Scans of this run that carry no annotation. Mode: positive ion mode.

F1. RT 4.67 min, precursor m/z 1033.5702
(413.267,43), (413.325,3), (621.307,2), (622.327,3), (638.332,1),
(643.290,86), (1033.566,100)

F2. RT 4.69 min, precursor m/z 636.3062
(133.089,7), (509.193,27), (565.241,5), (619.294,40), (621.309,100),
(636.306,15)

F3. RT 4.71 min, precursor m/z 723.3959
(101.109,2), (102.129,40), (103.088,4), (103.132,8), (223.053,1),
(335.181,1), (453.128,2), (509.180,2), (510.168,1), (510.193,4),
(565.257,2), (566.256,5), (621.311,18), (622.314,100)

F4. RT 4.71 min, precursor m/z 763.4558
(143.117,6), (143.155,100), (616.173,6), (643.299,4), (703.299,13),
(721.327,1), (722.242,2), (722.273,1), (763.451,35)

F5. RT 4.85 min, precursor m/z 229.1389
(84.089,49), (95.963,26), (113.059,57), (127.090,82), (127.955,30),
(142.085,16), (146.915,64), (169.088,35), (182.101,36), (187.146,100),
(197.139,19), (211.104,39)

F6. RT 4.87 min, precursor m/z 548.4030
(88.114,2), (119.083,1), (203.179,2), (376.392,11), (394.405,11),
(468.396,2), (489.267,2), (513.405,4), (530.390,3), (531.263,11),
(531.449,3), (548.411,100)

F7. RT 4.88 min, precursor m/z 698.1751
(74.100,2), (433.148,2), (498.153,2), (521.135,8), (535.163,3),
(594.169,18), (625.406,1), (638.155,100), (656.159,3), (656.184,5),
(681.370,1), (696.278,1), (698.181,56)

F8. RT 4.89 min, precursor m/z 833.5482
(147.108,3), (203.185,1), (213.065,4), (213.133,4), (219.175,10),
(352.189,5), (361.273,8), (395.225,4), (413.273,11), (414.254,4),
(441.302,6), (443.300,3), (592.252,8), (598.343,16), (647.494,15),
(648.339,2), (648.483,21), (648.510,77), (704.391,20), (760.454,9),
(770.497,17), (788.521,8), (801.562,6), (816.495,7), (816.524,22),
(833.539,100)

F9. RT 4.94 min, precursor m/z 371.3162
(59.063,49), (88.113,28), (100.115,8), (101.055,8), (101.064,4),
(129.056,62), (137.129,13), (147.112,5), (259.190,58), (284.290,19),
(354.353,21), (354.373,100)

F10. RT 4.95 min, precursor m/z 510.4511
(60.081,1), (85.028,1), (85.034,1), (88.114,42), (104.100,1),
(118.125,1), (133.081,1), (135.112,1), (144.098,1), (184.070,3),
(258.105,2), (321.292,1), (423.357,2), (451.367,4), (454.124,1),
(469.375,4), (475.411,5), (475.449,10), (493.503,3), (510.446,100)

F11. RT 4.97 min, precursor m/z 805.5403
(184.074,16), (184.136,11), (184.178,9), (184.185,4), (185.133,7),
(219.173,9), (258.105,6), (334.165,10), (413.270,19), (414.272,55),
(415.270,21), (415.289,5), (430.381,3), (552.323,3), (552.346,9),
(614.171,19), (616.167,33), (726.234,11), (745.390,15), (746.484,18),
(770.485,7), (770.512,73), (787.585,11), (788.518,100), (788.541,55)

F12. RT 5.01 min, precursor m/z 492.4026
(59.064,7), (60.084,5), (74.101,6), (84.086,1), (88.114,3),
(100.114,5), (101.112,5), (102.129,91), (149.024,2), (251.050,7),
(307.113,17), (325.219,1), (363.172,41), (369.030,1), (391.281,2),
(397.083,3), (418.366,5), (419.236,25), (457.167,2), (457.359,2),
(457.396,2), (475.199,4), (475.298,55), (475.411,3), (492.400,100)

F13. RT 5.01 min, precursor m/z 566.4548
(88.114,2), (104.108,3), (133.067,4), (165.091,1), (184.077,1),
(249.215,1), (311.292,1), (325.056,1), (381.129,3), (399.290,23),
(415.339,1), (425.399,1), (437.191,7), (493.255,11), (510.182,1),
(513.463,1), (525.211,1), (531.469,1), (548.502,2), (549.313,42),
(549.360,1), (549.415,1), (549.450,1), (566.456,100)

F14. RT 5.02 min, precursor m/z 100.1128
(53.042,3), (55.058,100), (58.067,3), (58.071,3), (83.087,77),
(100.114,82)

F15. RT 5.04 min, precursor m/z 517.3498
(429.342,2), (467.348,4), (485.361,21), (499.361,2), (517.356,100)

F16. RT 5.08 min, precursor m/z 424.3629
(81.074,2), (84.081,2), (89.063,18), (100.111,2), (107.088,2),
(109.099,3), (121.070,2), (133.085,22), (137.092,1), (137.103,3),
(151.102,3), (163.151,2), (164.072,2), (164.085,4), (165.092,28),
(166.092,5), (167.040,3), (175.144,3), (177.113,6), (195.119,1),
(203.095,2), (203.110,7), (205.116,7), (220.141,3), (231.140,2),
(239.150,100), (240.143,3), (323.230,3), (325.289,11), (337.224,5),
(407.330,29), (407.349,12), (407.384,16)

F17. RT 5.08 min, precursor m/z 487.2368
(117.011,2), (129.007,1), (147.021,13), (147.119,3), (149.034,2),
(159.023,2), (165.029,5), (210.990,3), (215.082,4), (229.004,2),
(305.027,3), (305.039,3), (319.136,2), (331.090,1), (361.078,3),
(361.100,9), (387.141,4), (417.157,100), (487.236,47)

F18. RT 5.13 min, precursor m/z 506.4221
(59.065,1), (74.098,15), (88.081,3), (88.113,43), (98.106,1),
(100.115,1), (102.131,2), (116.108,1), (116.142,5), (131.070,1),
(153.056,11), (165.092,1), (339.286,10), (392.341,3), (419.351,42),
(446.387,2), (471.225,7), (471.383,1), (471.406,2), (489.223,2),
(506.418,100)

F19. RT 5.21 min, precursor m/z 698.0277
(86.098,1), (146.982,2), (474.465,1), (475.470,2), (514.459,45),
(515.462,56), (521.139,4), (594.169,5), (638.159,27), (638.451,60),
(639.454,100), (640.465,1), (656.166,2), (698.025,10)

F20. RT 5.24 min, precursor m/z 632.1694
(163.109,1), (467.368,1), (496.146,8), (497.151,1), (498.153,3),
(500.114,2), (511.149,3), (511.165,1), (513.144,1), (514.141,4),
(528.143,2), (531.143,1), (542.121,3), (542.154,6), (554.143,3),
(559.156,5), (570.176,26), (572.146,4), (573.136,1), (573.169,8),
(588.180,1), (604.169,1), (614.121,1), (614.155,20), (614.192,2),
(615.181,5), (615.202,4), (632.172,100)

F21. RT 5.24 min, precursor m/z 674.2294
(527.317,1), (555.174,1), (557.152,3), (557.184,1), (614.181,73),
(616.177,100), (638.165,2), (674.222,25)

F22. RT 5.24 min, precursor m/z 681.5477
(86.099,1), (468.479,4), (474.459,1), (474.469,1), (492.501,1),
(498.487,13), (621.319,2), (622.348,1), (622.475,24), (625.301,1),
(664.455,3), (679.378,1), (681.550,100)

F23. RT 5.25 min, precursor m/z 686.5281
(184.074,35), (492.481,3), (514.464,25), (515.469,1), (545.427,1),
(545.452,2), (545.475,4), (638.452,44), (639.441,4), (645.300,4),
(675.545,100), (676.523,3), (676.554,17), (686.528,22)

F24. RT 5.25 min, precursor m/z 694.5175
(74.096,2), (219.172,3), (220.181,1), (252.233,1), (280.269,1),
(346.012,2), (348.250,1), (407.251,2), (448.787,2), (474.471,5),
(492.477,7), (493.480,1), (579.538,39), (595.411,1), (621.350,4),
(621.377,1), (624.389,1), (628.402,1), (634.531,1), (654.402,1),
(654.425,1), (664.978,5), (664.996,3), (665.469,1), (665.490,2),
(694.518,100)

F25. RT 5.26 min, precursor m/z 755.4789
(184.074,1), (337.274,2), (514.459,12), (572.488,2), (572.513,3),
(638.451,24), (681.306,1), (696.482,3), (696.503,1), (696.536,1),
(697.523,88), (698.511,1), (755.483,100)

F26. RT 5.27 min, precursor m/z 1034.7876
(413.288,7), (616.174,14), (638.435,14), (643.332,32), (644.342,26),
(697.531,100), (698.538,15), (1003.921,6), (1034.796,75)

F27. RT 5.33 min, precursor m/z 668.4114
(159.081,10), (163.113,1), (175.018,2), (215.143,7), (231.078,7),
(251.106,2), (253.123,9), (271.205,3), (287.143,3), (308.197,4),
(309.186,4), (361.273,9), (483.196,2), (527.438,4), (539.256,14),
(595.317,66), (623.343,5), (623.368,3), (627.354,3), (632.154,1),
(651.381,100), (668.408,20)

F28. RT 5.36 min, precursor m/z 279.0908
(57.074,2), (65.040,1), (88.114,5), (93.033,1), (98.976,17),
(99.012,1), (121.024,1), (121.033,2), (123.000,1), (127.087,1),
(136.920,2), (149.023,66), (154.079,1), (154.097,1), (158.012,1),
(158.996,18), (159.033,7), (171.037,2), (173.051,2), (178.058,1),
(196.135,1), (201.046,42), (205.088,8), (219.023,3), (219.054,6),
(219.099,1), (251.179,1), (279.093,100)

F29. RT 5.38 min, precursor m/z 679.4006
(59.065,3), (125.001,3), (184.073,100), (185.076,19), (618.187,2),
(619.187,12), (677.346,3)

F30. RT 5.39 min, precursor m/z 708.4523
(88.113,39), (184.070,3), (495.482,3), (495.493,8), (501.491,13),
(519.472,3), (519.502,4), (524.495,18), (524.520,4), (525.508,38),
(593.522,7), (621.313,4), (621.347,38), (648.145,12), (648.189,5),
(648.482,3), (648.499,12), (649.492,100), (651.422,5), (678.358,3),
(679.502,6)

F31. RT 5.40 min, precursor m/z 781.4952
(184.077,1), (225.062,1), (262.045,1), (264.055,1), (334.132,1),
(335.126,20), (374.102,1), (450.119,2), (469.363,2), (540.466,5),
(540.498,1), (598.485,2), (640.494,2), (664.464,12), (664.492,1),
(719.483,1), (721.220,1), (722.465,2), (722.477,2), (722.506,2),
(723.541,51), (724.530,1), (781.497,100)

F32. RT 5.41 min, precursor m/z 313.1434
(91.055,63), (149.023,100), (173.134,1), (183.102,1), (205.087,26),
(212.061,4), (212.127,4), (239.067,8), (296.192,2), (296.218,4),
(296.229,3), (313.147,56)

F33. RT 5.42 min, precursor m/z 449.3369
(58.070,1), (59.063,77), (137.097,2), (149.019,2), (150.032,1),
(152.080,1), (165.091,11), (166.097,10), (167.087,1), (203.137,2),
(206.118,2), (350.330,4), (419.234,6), (419.257,1), (429.375,1),
(431.381,100), (432.341,2)

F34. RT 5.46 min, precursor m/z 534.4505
(88.077,17), (88.113,100), (171.137,2), (397.042,2), (439.122,9),
(475.387,3), (517.235,4), (534.447,98)

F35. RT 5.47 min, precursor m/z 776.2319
(73.049,1), (147.065,1), (149.045,1), (184.074,1), (207.030,2),
(221.084,1), (223.064,5), (266.998,6), (281.049,19), (297.083,7),
(299.058,1), (326.966,1), (341.017,15), (355.070,41), (371.100,41),
(389.110,2), (415.038,3), (429.088,20), (445.119,25), (503.106,16),
(519.138,6), (537.158,1), (593.164,1), (593.453,1), (616.176,2),
(617.173,4), (717.455,1), (725.166,1), (741.192,16), (776.231,100)

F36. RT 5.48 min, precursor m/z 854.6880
(59.063,1), (113.131,3), (149.023,20), (167.034,6), (184.075,3),
(261.157,1), (279.155,5), (279.165,3), (391.285,100), (391.376,1),
(407.303,2), (408.306,2), (408.327,6), (429.370,42), (429.402,3),
(447.354,13), (463.383,1), (464.389,1), (469.364,2), (469.376,1),
(470.358,2), (577.516,3), (613.475,1), (699.519,1), (723.554,2),
(756.580,1), (767.444,3), (795.500,2), (810.497,2), (823.525,2),
(824.139,2), (836.604,7), (837.553,2), (837.646,6), (854.677,27)

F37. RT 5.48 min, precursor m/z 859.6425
(301.137,1), (413.266,100), (469.363,16), (797.467,2), (799.517,1)

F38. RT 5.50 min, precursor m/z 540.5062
(59.063,12), (85.032,1), (88.114,4), (100.113,1), (135.118,1),
(144.109,1), (327.209,4), (351.329,2), (453.367,4), (464.448,2),
(487.452,1), (491.414,2), (491.450,1), (499.387,1), (505.453,4),
(505.468,1), (522.453,2), (523.412,5), (523.485,5), (523.543,1),
(540.498,100)

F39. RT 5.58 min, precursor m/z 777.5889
(184.073,36), (185.075,4), (186.076,1), (356.069,1), (594.459,1),
(616.174,7), (689.559,14), (690.560,100), (690.645,1), (704.527,9),
(718.441,2)

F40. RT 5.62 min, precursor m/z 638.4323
(88.114,23), (193.051,1), (215.138,1), (223.054,4), (241.070,1),
(243.175,1), (271.203,3), (279.114,4), (335.184,2), (377.082,2),
(453.122,6), (509.184,22), (565.251,13), (621.307,92), (638.429,100)

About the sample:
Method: positive mode
Run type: pooled QC
Dataset: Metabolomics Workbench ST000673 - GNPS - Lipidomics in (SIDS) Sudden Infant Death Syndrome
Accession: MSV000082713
